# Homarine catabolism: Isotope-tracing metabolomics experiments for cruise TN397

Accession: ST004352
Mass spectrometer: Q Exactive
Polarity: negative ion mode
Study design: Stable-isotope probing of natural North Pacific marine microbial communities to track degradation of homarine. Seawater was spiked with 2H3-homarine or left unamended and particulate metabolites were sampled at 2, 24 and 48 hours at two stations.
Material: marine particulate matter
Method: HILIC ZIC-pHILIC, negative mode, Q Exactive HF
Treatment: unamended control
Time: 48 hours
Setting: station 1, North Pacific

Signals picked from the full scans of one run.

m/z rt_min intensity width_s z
568.9961 10.72 6.4e4 25 -
569.9942 10.72 6.2e4 21 -
730.0033 10.72 5.6e4 17 -
518.9883 10.72 4.4e4 30 -
697.9958 10.72 4.1e4 15 -
487.4943 10.72 4.0e4 40 -
497.6595 10.72 3.9e4 27 -
125.9453 10.74 3.4e5 14 -
301.9827 10.74 3.4e5 40 -
462.9896 10.74 2.6e5 40 -
354.9859 10.74 2.4e5 22 -
329.4828 10.74 2.3e5 32 -
108.9187 10.74 2.0e5 48 -
328.4843 10.74 1.7e5 40 -
199.9697 10.74 1.2e5 42 -
411.9831 10.74 9.8e4 34 -
491.4882 10.74 8.7e4 19 -
836.0094 10.74 8.5e4 19 1
625.9936 10.74 8.2e4 9 -
252.9734 10.74 7.0e4 36 -
289.0696 10.74 6.7e4 12 -
384.4834 10.74 6.5e4 29 -
693.3361 10.74 6.3e4 14 -
543.4926 10.74 6.0e4 21 -
513.9962 10.74 5.8e4 20 -
570.9926 10.74 5.3e4 18 -
380.4892 10.74 3.9e4 22 -
382.4860 10.75 9.6e4 28 -
327.4858 10.75 9.2e4 34 -
353.9875 10.75 8.5e4 25 -
594.4992 10.75 7.1e4 6 -
836.6746 10.75 5.5e4 13 3
203.0558 10.75 4.9e4 12 -
785.0022 10.75 4.6e4 18 -
385.4820 10.75 4.5e4 19 -
696.6650 10.75 4.0e4 17 -
144.9690 10.77 4.1e5 46 -
460.9924 10.77 1.7e5 37 -
407.9890 10.77 1.4e5 22 -
515.9926 10.77 1.3e5 29 -
331.4800 10.77 1.1e5 26 -
516.9916 10.77 7.3e4 20 -
542.4947 10.77 5.6e4 27 -
492.4869 10.77 4.7e4 11 -
552.6594 10.77 4.3e4 10 -
303.9797 10.78 2.5e5 45 -
355.9845 10.78 1.7e5 36 -
299.9856 10.78 1.5e5 36 -
463.9878 10.78 1.3e5 23 -
517.9895 10.78 1.2e5 16 -
127.9423 10.78 1.1e5 35 -
357.9816 10.78 1.1e5 19 -
461.9911 10.78 1.0e5 27 -
595.4979 10.78 9.2e4 19 -
410.9845 10.78 8.1e4 30 -
408.9876 10.78 7.9e4 32 -
621.9989 10.78 6.8e4 31 -
694.6683 10.78 6.1e4 12 -
498.9909 10.78 5.5e4 22 -
352.9890 10.78 5.1e4 17 -
458.9957 10.78 5.1e4 15 -
436.4877 10.80 8.0e4 21 -
302.9809 10.80 6.0e4 16 -
498.3249 10.80 5.1e4 10 -
659.3332 10.80 4.7e4 6 -
500.3220 10.80 4.6e4 9 -
413.9805 10.80 4.6e4 20 -
567.9977 10.80 3.9e4 32 -
383.4844 10.81 1.0e5 20 -
465.9849 10.81 6.3e4 15 -
112.9844 10.81 4.0e4 25 -
437.4864 10.83 6.8e4 32 -
146.9660 10.83 4.9e4 33 -
466.9836 10.85 6.8e4 36 -
92.0242 10.86 3.8e5 31 -
305.0879 10.86 8.3e4 14 -
219.0451 10.86 4.2e4 10 -
99.0186 10.88 8.3e4 8 -
118.0499 10.89 5.0e4 11 -
107.0432 10.91 2.3e5 15 -
96.9183 10.91 1.1e5 5 -
126.9025 10.92 1.2e5 11 -
217.0480 10.92 8.0e4 18 -
97.0182 10.92 7.8e4 9 -
108.9008 10.92 4.3e4 15 -
114.9192 10.94 9.7e4 15 -
128.8995 10.94 9.3e4 10 -
96.9508 10.94 4.0e4 16 -
92.0242 10.96 4.5e5 11 -
122.0349 10.96 1.9e5 16 -
144.8687 10.96 1.8e5 41 -
96.9209 10.96 7.2e4 34 -
94.9239 10.97 4.0e5 18 -
91.0290 10.97 3.1e5 19 -
134.8826 10.97 3.0e5 4 -
146.8658 10.97 2.3e5 27 -
100.9699 10.97 7.7e4 11 -
232.9244 10.97 6.5e4 18 -
148.8628 10.97 6.4e4 40 -
132.0192 10.97 4.1e4 23 -
